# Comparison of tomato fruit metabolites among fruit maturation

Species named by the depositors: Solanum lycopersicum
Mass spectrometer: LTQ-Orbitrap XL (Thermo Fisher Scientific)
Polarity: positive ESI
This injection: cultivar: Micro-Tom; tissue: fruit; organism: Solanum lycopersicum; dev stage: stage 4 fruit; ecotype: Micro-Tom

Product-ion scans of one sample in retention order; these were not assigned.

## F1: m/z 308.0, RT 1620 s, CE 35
182.9; 1% / 258.0; 1% / 259.8; 1% / 261.8; 1% / 270.9; 1% / 272.3; 1% / 280.2; 1% / 284.1; 1% / 290.8; 1% / 307.6; 100%

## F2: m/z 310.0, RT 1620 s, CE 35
234.8; 7% / 235.9; 11% / 250.8; 8% / 251.8; 17% / 268.8; 16% / 274.8; 14% / 281.8; 30% / 289.8; 10% / 291.1; 18% / 291.9; 100%

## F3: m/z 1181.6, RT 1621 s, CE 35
416.9; 81% / 579.0; 83% / 725.0; 35% / 740.9; 13% / 886.4; 8% / 887.1; 39% / 903.1; 5% / 1018.5; 16% / 1019.2; 100% / 1048.9; 25%

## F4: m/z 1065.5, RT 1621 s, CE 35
324.3; 4% / 417.0; 57% / 578.3; 8% / 579.1; 100% / 741.0; 37% / 885.0; 6% / 902.3; 4% / 902.9; 22% / 1047.0; 5% / 1065.4; 3%

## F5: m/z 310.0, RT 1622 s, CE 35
252.0; 1% / 263.8; 1% / 267.8; 1% / 268.7; 1% / 282.8; 1% / 289.3; 1% / 291.8; 1% / 292.9; 1% / 300.7; 1% / 309.7; 100%

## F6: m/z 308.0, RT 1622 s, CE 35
216.2; 1% / 230.0; 1% / 234.8; 1% / 244.1; 1% / 259.9; 1% / 266.7; 1% / 280.3; 1% / 289.8; 1% / 290.8; 1% / 307.6; 100%

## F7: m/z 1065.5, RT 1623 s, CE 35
399.0; 4% / 417.0; 64% / 579.0; 100% / 740.4; 6% / 741.1; 28% / 885.0; 5% / 902.9; 23% / 1065.3; 3%

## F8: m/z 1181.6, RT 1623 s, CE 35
417.0; 78% / 579.1; 76% / 725.1; 22% / 741.0; 10% / 886.9; 38% / 1017.2; 7% / 1018.5; 9% / 1019.1; 100% / 1048.4; 7% / 1049.1; 16%

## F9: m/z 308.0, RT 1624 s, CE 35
219.8; 1% / 247.8; 1% / 262.8; 1% / 279.7; 1% / 281.7; 1% / 288.9; 1% / 290.0; 1% / 290.9; 1% / 307.6; 100%

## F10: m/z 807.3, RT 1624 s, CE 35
612.9; 8% / 644.9; 100% / 683.8; 4% / 775.0; 44% / 788.9; 13%

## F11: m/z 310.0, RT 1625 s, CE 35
251.8; 1% / 263.7; 1% / 264.7; 1% / 275.1; 1% / 281.9; 1% / 282.8; 1% / 289.3; 1% / 292.2; 1% / 292.9; 1% / 309.6; 100%

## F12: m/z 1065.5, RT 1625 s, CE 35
416.9; 76% / 579.0; 100% / 740.9; 41% / 884.9; 4% / 901.8; 4% / 902.9; 23% / 1065.3; 3%
